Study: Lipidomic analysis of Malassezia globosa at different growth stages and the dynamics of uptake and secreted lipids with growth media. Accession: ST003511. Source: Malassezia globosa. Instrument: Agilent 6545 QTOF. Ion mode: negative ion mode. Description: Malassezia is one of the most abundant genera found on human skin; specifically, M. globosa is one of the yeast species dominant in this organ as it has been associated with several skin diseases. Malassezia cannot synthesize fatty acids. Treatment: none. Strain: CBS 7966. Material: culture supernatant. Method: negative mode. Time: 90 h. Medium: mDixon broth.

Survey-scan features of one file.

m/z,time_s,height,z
451.285,255,1.4e3,-
364.269,255,1.2e3,1
425.289,255,9.6e2,-
294.282,255,9.4e2,-
699.533,256,9.4e2,1
406.259,256,1.7e3,1
269.213,256,9.8e2,-
109.041,257,1.8e3,-
133.009,258,2.5e3,-
174.007,259,1.3e3,-
247.025,261,1.0e3,-
403.309,262,1.3e3,1
187.004,262,1.1e3,-
176.020,262,1.0e3,-
218.031,262,1.0e3,-
447.334,262,9.2e2,-
116.026,263,1.1e3,-
176.020,266,1.1e3,-
127.897,267,1.1e3,-
201.023,267,1.2e3,-
327.275,268,1.3e3,-
233.010,268,1.1e3,-
169.834,271,2.3e3,-
182.988,271,1.2e3,-
160.008,271,1.1e3,-
129.021,274,1.1e3,-
247.024,276,1.2e3,-
161.004,279,9.2e2,-
146.965,279,9.8e2,-
105.018,279,1.2e3,-
219.029,280,1.5e3,-
221.024,281,9.4e2,-
105.017,282,1.1e3,-
104.998,282,1.2e3,-
339.328,283,1.0e3,-
177.017,285,1.1e3,-
217.035,285,1.0e3,-
119.025,286,1.3e3,-
175.004,288,1.4e3,-
129.021,289,1.2e3,-
173.828,291,1.0e3,-
233.009,292,1.2e3,-
223.797,292,1.5e3,-
247.025,293,9.8e2,-
1295.797,294,9.6e2,-
113.003,295,1.3e3,-
1339.822,295,9.3e2,-
207.010,296,1.0e3,-
161.005,296,9.6e2,-
838.586,297,2.5e3,1
107.025,297,1.5e3,-
352.287,298,2.5e3,1
1119.691,299,9.4e2,-
414.303,300,1.1e3,-
326.189,300,9.7e2,-
105.017,300,1.1e3,-
1251.769,301,1.0e3,1
182.988,301,1.3e3,-
109.041,302,1.4e3,-
298.248,303,1.2e3,-
247.024,305,1.1e3,-
121.041,305,1.0e3,-
284.269,306,9.6e2,-
838.586,308,1.3e3,1
105.018,308,1.2e3,-
130.000,309,1.2e3,-
201.023,309,1.5e3,-
177.017,309,1.1e3,-
179.015,312,9.2e2,-
285.245,313,2.3e3,1
326.188,313,9.8e2,-
174.007,313,1.2e3,-
249.021,315,1.6e3,-
247.025,315,1.8e3,-
175.021,317,1.3e3,-
157.015,317,2.1e3,-
805.983,317,9.9e2,-
161.004,317,9.3e2,-
302.222,319,1.0e3,-
146.012,319,1.2e3,-
262.039,319,9.4e2,-
115.921,319,9.7e2,-
174.025,319,9.7e2,-
187.004,321,1.5e3,-
160.008,322,1.2e3,-
248.025,322,1.5e3,-
116.025,324,1.4e3,-
115.921,324,1.0e3,-
225.795,325,1.0e3,-
157.872,325,9.6e2,-
147.009,326,1.3e3,-
121.041,326,1.1e3,-
176.020,327,9.9e2,-
247.024,327,1.6e3,-
277.218,330,1.8e3,-
246.026,330,1.3e3,-
218.032,333,1.3e3,-
219.030,333,1.3e3,-
174.957,333,1.1e3,-
107.025,334,1.3e3,-
